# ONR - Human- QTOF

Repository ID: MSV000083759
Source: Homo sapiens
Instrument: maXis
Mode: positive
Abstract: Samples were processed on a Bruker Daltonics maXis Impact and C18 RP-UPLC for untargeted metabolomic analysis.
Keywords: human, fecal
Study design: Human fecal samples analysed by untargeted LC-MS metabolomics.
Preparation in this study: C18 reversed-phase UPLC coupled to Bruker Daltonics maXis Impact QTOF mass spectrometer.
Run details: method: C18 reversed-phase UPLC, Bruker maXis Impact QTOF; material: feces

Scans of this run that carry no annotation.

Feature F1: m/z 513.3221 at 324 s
STRONG [>50%]:
143.1049
MEDIUM [10-50%]:
144.1087 185.0938
WEAK [<10%]:
89.0584 133.0854 145.1019 199.1102 223.1107 231.1005 237.1248 245.1152 249.1217 279.1332 283.1294 291.1339 309.1488 333.1788 351.1932 379.1877 439.2884 453.2134 457.2994

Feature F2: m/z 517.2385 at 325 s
STRONG [>50%]:
143.1051 185.0946 245.1152 351.1903 515.2772
MEDIUM [10-50%]:
95.0490 144.1101 145.0626 145.1003 159.0797 159.1149 171.1143 173.0959 199.1097 223.1093 237.1245 249.1203 263.1417 265.1548 283.1308 333.1805 379.1855

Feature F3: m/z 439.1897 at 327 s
STRONG [>50%]:
379.1687 439.1891
MEDIUM [10-50%]:
119.0845 159.1141 177.1254 319.1486 380.1726
WEAK [<10%]:
91.0531 117.0680 133.0999 135.1147 183.1011 195.1359 235.1290 237.1455 259.1267 317.1367 320.1525 337.1243 377.1543 381.1561 381.1748

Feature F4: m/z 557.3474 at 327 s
STRONG [>50%]:
143.1054
MEDIUM [10-50%]:
144.1088
WEAK [<10%]:
89.0584 109.1006 126.0906 133.0855 134.0831 140.0641 177.1098 277.1331 303.1656 495.2154 499.1967 525.2930 554.2797 555.2359 555.3047

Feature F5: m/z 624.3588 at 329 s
STRONG [>50%]:
622.0231
MEDIUM [10-50%]:
540.0012 624.3582
WEAK [<10%]:
393.9668 475.9903 477.9851 558.0121

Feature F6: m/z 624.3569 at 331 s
STRONG [>50%]:
622.0220
MEDIUM [10-50%]:
540.0005
WEAK [<10%]:
393.9667 455.9824 475.9891 477.9840 558.0102 624.3591

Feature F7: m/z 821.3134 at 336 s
STRONG [>50%]:
821.3109
WEAK [<10%]:
79.0533 81.0342 83.0475 93.0689 105.0677 123.0789 125.0586 125.0979 131.0835 143.1046 151.0733 155.0823 157.0995 159.1171 173.1318 201.1241 237.1443 636.3535 817.3937 818.4036 819.4084

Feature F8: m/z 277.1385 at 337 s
STRONG [>50%]:
201.0449 219.0553
WEAK [<10%]:
84.9580 147.0330 173.0501 202.0476 230.9527

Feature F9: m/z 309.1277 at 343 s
STRONG [>50%]:
309.1272
MEDIUM [10-50%]:
219.0883 237.0981
WEAK [<10%]:
183.0674 184.0718 201.0772

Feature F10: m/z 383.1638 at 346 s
STRONG [>50%]:
121.0997 323.1433 383.1635
MEDIUM [10-50%]:
79.0529 93.0682 105.0689 161.1307 261.1428 263.1216 321.1625 381.1840
WEAK [<10%]:
91.0533 95.0827 119.0847 122.1044 133.0986 135.1146 139.1103 203.1025 322.1643 324.1451 363.2947

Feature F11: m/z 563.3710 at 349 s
STRONG [>50%]:
563.3708
MEDIUM [10-50%]:
561.3203
WEAK [<10%]:
560.3102

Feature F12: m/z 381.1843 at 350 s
STRONG [>50%]:
121.0993 161.1298 321.1629 381.1854
MEDIUM [10-50%]:
79.0534 93.0681 105.0675 107.0834 119.0837 133.0998 149.0945 261.1437 322.1719 323.1429
WEAK [<10%]:
109.1004 122.1035 123.0768 135.1147 139.1115 179.1404 201.1235 263.1253

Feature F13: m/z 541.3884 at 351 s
STRONG [>50%]:
117.0880 241.1770 479.1845 481.2392 539.2013
MEDIUM [10-50%]:
93.0680 135.1147 145.0994 157.0999 175.1087 175.1306 219.1713 221.1342 299.1260 301.1725 359.1418 361.1961 419.1679 421.2136 482.2387 539.2719 539.3647

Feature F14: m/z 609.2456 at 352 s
STRONG [>50%]:
549.2222 609.2455
MEDIUM [10-50%]:
143.0849 227.1396 369.1632 429.1854 489.2042 490.2073 491.2149 550.2301 551.2388 606.3494 607.3538
WEAK [<10%]:
135.0797 147.0789 177.1078 183.1109 225.1849 287.1613 309.1411 430.1843 606.8231

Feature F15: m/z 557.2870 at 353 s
STRONG [>50%]:
557.2875
WEAK [<10%]:
117.0901 119.0844 133.0851 140.0654 142.9349 147.1122 149.0942 175.1305 225.1802 254.1480 369.1877 387.1941 435.1985 437.2372 495.2097 499.2767 501.2938 554.2717 554.3105 554.6259 555.2695

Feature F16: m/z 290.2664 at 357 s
STRONG [>50%]:
242.2451
MEDIUM [10-50%]:
88.0748 118.0847 243.2492 290.2659
WEAK [<10%]:
74.0586 122.0800 244.2562 272.2550

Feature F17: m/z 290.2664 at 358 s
STRONG [>50%]:
242.2451
MEDIUM [10-50%]:
88.0744 171.1365 243.2487 290.2665
WEAK [<10%]:
74.0586 118.0853 172.1376 173.1439 228.2288 272.2600

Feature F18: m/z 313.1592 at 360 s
STRONG [>50%]:
313.1590
MEDIUM [10-50%]:
153.0541 209.1160
WEAK [<10%]:
81.0702 91.0531 98.9754 105.0690 107.0848 163.1084 171.1342 191.1067 210.1142

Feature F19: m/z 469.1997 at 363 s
STRONG [>50%]:
171.1363
MEDIUM [10-50%]:
147.1149 349.1579 407.2002 409.1785 469.1997
WEAK [<10%]:
91.0527 105.0685 119.0840 145.1012 148.1188 165.1255 172.1389 187.1457 287.1596 289.1379 347.1792 350.1613 408.2047 410.1836 467.2201

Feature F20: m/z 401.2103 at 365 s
STRONG [>50%]:
401.2100
MEDIUM [10-50%]:
275.1069
WEAK [<10%]:
171.1343 231.0807 257.0974 276.1098 343.2067 344.2080 357.1844

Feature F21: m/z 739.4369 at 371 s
STRONG [>50%]:
739.4367
WEAK [<10%]:
171.1358

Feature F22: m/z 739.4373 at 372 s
STRONG [>50%]:
739.4375

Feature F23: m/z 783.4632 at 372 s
STRONG [>50%]:
783.4631
WEAK [<10%]:
171.1364

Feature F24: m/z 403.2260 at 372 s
STRONG [>50%]:
171.1362 403.2258
MEDIUM [10-50%]:
172.1395
WEAK [<10%]:
89.0577 109.1003 127.1102 133.0847 147.1159 152.0581 174.0705 189.0405 196.0833 207.0511 233.0665 251.0799 277.0926 287.1573 347.1774 377.1283 400.2203 400.7211 401.2147

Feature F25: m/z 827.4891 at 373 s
STRONG [>50%]:
827.4891
WEAK [<10%]:
171.1363

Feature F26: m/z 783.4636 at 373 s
STRONG [>50%]:
783.4633
WEAK [<10%]:
171.1357 781.3175

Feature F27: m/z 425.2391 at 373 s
STRONG [>50%]:
171.1360 425.2383
WEAK [<10%]:
89.0577 133.0842 139.0496 143.0322 145.0480 152.0590 161.0629 172.1408 174.0693 196.0827 218.0956 233.0655 240.1081 303.1503 363.1711 422.2281 422.7305 423.1918 423.2601

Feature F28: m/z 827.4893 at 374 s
STRONG [>50%]:
827.4888
WEAK [<10%]:
171.1360 172.1372 825.4494

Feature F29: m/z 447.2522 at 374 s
STRONG [>50%]:
447.2510
MEDIUM [10-50%]:
171.1361
WEAK [<10%]:
89.0598 93.0675 127.1152 133.0848 147.1153 161.0626 172.1391 174.0701 196.0861 218.0962 233.0652 240.1085 251.0821 269.2014 277.0928 351.2100 352.2139 444.2447 444.7433 445.2353

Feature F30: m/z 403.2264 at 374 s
STRONG [>50%]:
171.1357
MEDIUM [10-50%]:
107.0857 172.1417 287.1595 343.1270 347.1793 403.2243
WEAK [<10%]:
81.0692 93.0691 105.0693 121.0991 127.1101 133.0854 145.1001 147.1140 161.0618 161.1282 251.0755 401.1549 401.2064 401.2783 401.7206
